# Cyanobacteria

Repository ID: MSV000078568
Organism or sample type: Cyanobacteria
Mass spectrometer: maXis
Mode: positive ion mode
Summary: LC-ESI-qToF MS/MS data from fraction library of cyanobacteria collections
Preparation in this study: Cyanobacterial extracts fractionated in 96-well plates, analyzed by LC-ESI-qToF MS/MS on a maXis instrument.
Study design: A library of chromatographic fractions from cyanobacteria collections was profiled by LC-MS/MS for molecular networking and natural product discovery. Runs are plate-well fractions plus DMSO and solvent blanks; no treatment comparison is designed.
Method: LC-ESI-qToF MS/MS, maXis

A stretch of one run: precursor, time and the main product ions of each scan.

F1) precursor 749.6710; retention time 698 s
{"peak_mz": [180.102,282.315,378.891,439.260,553.383,693.341,694.358,709.380,710.382,711.382,712.380,713.394,746.848,747.853],
 "intensity": [7,7,8,8,7,12,8,100,80,52,40,7,12,10]}

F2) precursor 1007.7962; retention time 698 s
{"peak_mz": [226.949,305.097,362.937,430.914,460.405,475.233,685.367,702.856,730.186,770.835,939.601,940.602,941.611,942.620],
 "intensity": [49,11,14,11,11,12,15,26,12,19,100,68,40,11]}

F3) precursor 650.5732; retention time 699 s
{"peak_mz": [115.080,133.984,136.112,149.060,158.960,226.949,343.225,396.209,397.206,401.924,438.226,447.908,647.436,648.422],
 "intensity": [26,27,25,29,23,31,94,46,23,25,79,28,66,100]}

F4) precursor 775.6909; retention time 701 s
{"peak_mz": [158.978,226.952,351.256,362.213,429.340,498.915,674.827,703.513,704.516,705.525,772.652,773.348,773.598,775.681],
 "intensity": [19,28,19,17,17,16,16,31,100,46,18,19,17,21]}

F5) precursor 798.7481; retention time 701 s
{"peak_mz": [226.949,362.929,474.165,498.907,524.201,551.372,574.344,575.343,592.841,634.877,662.448,686.459,687.451,796.624],
 "intensity": [73,43,60,72,100,33,34,45,47,36,39,45,40,49]}

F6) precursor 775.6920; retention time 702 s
{"peak_mz": [158.962,175.070,213.129,226.950,362.923,363.974,367.235,475.062,498.903,533.787,703.509,704.513,705.513,773.375],
 "intensity": [66,49,52,88,92,49,46,49,63,61,52,100,61,80]}

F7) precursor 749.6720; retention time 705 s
{"peak_mz": [203.101,227.004,291.227,311.333,495.411,496.415,516.040,709.549,710.556,711.549,712.549,747.024,747.807,748.039],
 "intensity": [8,12,9,14,97,35,8,100,52,42,24,22,9,13]}

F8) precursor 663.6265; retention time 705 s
{"peak_mz": [159.009,227.003,233.205,284.235,322.259,334.311,363.009,421.366,422.369,543.655,576.600,577.603,601.620,622.602],
 "intensity": [28,77,29,30,29,33,57,100,39,29,66,60,37,46]}

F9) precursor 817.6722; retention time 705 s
{"peak_mz": [200.992,227.003,266.033,297.167,488.547,495.411,589.615,650.584,749.696,749.810,750.706,751.703,754.645,815.720],
 "intensity": [9,32,9,9,9,24,10,9,100,9,65,10,14,11]}

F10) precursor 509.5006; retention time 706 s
{"peak_mz": [159.038,227.248,235.241,281.099,326.261,327.031,327.780,338.373,384.938,453.986,457.051,469.549,470.563,507.590],
 "intensity": [34,100,46,35,44,36,39,38,45,41,38,39,35,74]}

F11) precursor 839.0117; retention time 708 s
{"peak_mz": [227.003,363.011,431.015,567.019,581.380,583.392,635.039,703.030,703.676,704.680,771.030,835.632,835.873,836.666],
 "intensity": [100,26,29,55,28,39,32,44,34,36,16,17,17,18]}

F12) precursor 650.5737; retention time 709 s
{"peak_mz": [226.950,235.135,341.207,356.260,396.211,397.198,438.227,510.565,538.600,603.392,647.444,647.793,648.440,648.548],
 "intensity": [59,52,71,37,93,37,42,44,39,38,100,56,94,47]}

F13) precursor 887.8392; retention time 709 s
{"peak_mz": [226.950,328.156,493.280,496.299,497.305,719.891,749.519,750.521,751.522,752.523,775.540,824.608,884.621,885.625],
 "intensity": [5,5,10,5,6,4,100,41,20,4,6,4,12,24]}

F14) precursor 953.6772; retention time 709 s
{"peak_mz": [226.949,299.071,493.279,494.572,533.259,537.302,538.306,651.453,703.521,749.520,750.521,751.528,817.500,907.478],
 "intensity": [21,7,7,8,8,14,9,7,12,100,45,17,9,34]}

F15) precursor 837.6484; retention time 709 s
{"peak_mz": [108.083,216.929,226.950,313.277,583.244,584.259,636.444,702.871,703.513,749.513,750.511,775.534,833.594,834.626],
 "intensity": [45,41,100,46,97,50,42,59,46,46,46,90,46,44]}

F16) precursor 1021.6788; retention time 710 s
{"peak_mz": [339.110,493.281,533.276,537.304,631.908,749.517,750.521,751.522,771.501,975.464,976.465,1017.748,1019.719,1019.773],
 "intensity": [12,11,12,16,9,100,51,24,19,33,10,10,9,10]}

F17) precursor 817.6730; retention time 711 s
{"peak_mz": [493.278,494.284,497.308,498.312,749.520,750.522,751.526,752.529,753.543,771.498,815.491],
 "intensity": [9,6,5,6,100,39,15,2,2,5,2]}

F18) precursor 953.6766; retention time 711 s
{"peak_mz": [158.963,226.949,299.072,497.308,533.278,552.293,553.278,680.283,749.516,750.523,751.522,771.499,907.474,908.481],
 "intensity": [7,27,7,11,9,8,7,8,100,29,16,9,18,12]}

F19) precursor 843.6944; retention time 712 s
{"peak_mz": [281.063,339.290,493.284,494.277,495.289,523.320,524.716,547.333,762.084,775.535,776.538,777.540,778.543,843.682],
 "intensity": [5,12,11,8,6,6,5,7,6,100,66,13,5,7]}

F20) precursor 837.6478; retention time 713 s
{"peak_mz": [138.095,158.965,173.084,226.949,294.933,430.913,494.577,566.898,581.238,583.254,775.537,776.528,797.529,835.530],
 "intensity": [14,17,14,37,22,16,15,18,40,39,100,15,22,28]}

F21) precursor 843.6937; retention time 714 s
{"peak_mz": [259.069,281.056,493.277,494.279,523.326,563.329,585.521,775.534,776.537,777.539,778.541,797.505,798.522,840.516],
 "intensity": [2,3,11,5,8,3,2,100,41,15,3,4,4,3]}

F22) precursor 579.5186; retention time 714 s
{"peak_mz": [90.980,207.121,241.157,269.307,277.278,279.227,284.294,323.276,483.383,497.394,533.412,576.474,577.366,577.449],
 "intensity": [54,47,46,51,45,62,100,43,60,57,43,54,60,92]}

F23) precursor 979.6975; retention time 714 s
{"peak_mz": [226.950,281.061,362.930,493.273,533.271,563.312,661.253,775.533,776.536,777.547,797.504,798.509,933.488,934.480],
 "intensity": [15,11,13,17,15,15,10,100,55,16,10,17,10,10]}

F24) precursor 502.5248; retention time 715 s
{"peak_mz": [158.961,182.184,183.187,184.889,197.097,226.949,246.183,289.173,291.133,336.223,391.230,421.706,478.325,500.512],
 "intensity": [31,100,61,37,30,48,76,30,35,30,31,30,37,89]}

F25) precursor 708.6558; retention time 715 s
{"peak_mz": [439.199,495.262,496.268,497.267,551.326,552.329,607.392,608.394,609.392,663.450,664.456,705.451,705.517,706.515],
 "intensity": [34,71,29,20,63,28,20,12,14,100,38,11,26,11]}

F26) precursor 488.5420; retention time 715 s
{"peak_mz": [147.064,165.082,191.108,204.134,216.922,218.917,232.130,250.142,261.226,283.315,453.780,485.410,485.786,486.503],
 "intensity": [18,20,33,51,23,17,100,18,17,16,18,16,24,16]}

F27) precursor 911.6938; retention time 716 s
{"peak_mz": [226.947,249.153,493.276,522.249,523.323,531.232,563.317,591.259,775.528,776.534,777.536,908.700,909.533,909.647],
 "intensity": [15,10,20,6,12,9,7,12,100,43,17,6,6,10]}

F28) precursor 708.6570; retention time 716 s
{"peak_mz": [383.139,439.199,440.201,495.264,496.265,497.269,551.327,552.329,607.387,608.392,663.454,664.453,665.453,705.514],
 "intensity": [11,40,18,100,43,12,62,24,22,14,83,47,9,9]}

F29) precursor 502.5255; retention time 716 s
{"peak_mz": [182.187,183.192,226.949,227.948,246.177,251.040,373.205,401.265,460.296,463.329,499.308,499.346,500.451,500.510],
 "intensity": [100,35,49,75,67,28,31,31,34,33,38,35,31,35]}

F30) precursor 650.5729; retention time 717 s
{"peak_mz": [99.943,146.115,268.304,301.212,338.197,396.208,430.905,438.221,439.244,447.910,506.229,562.623,647.426,648.536],
 "intensity": [26,23,30,22,25,40,25,65,29,22,33,22,100,33]}
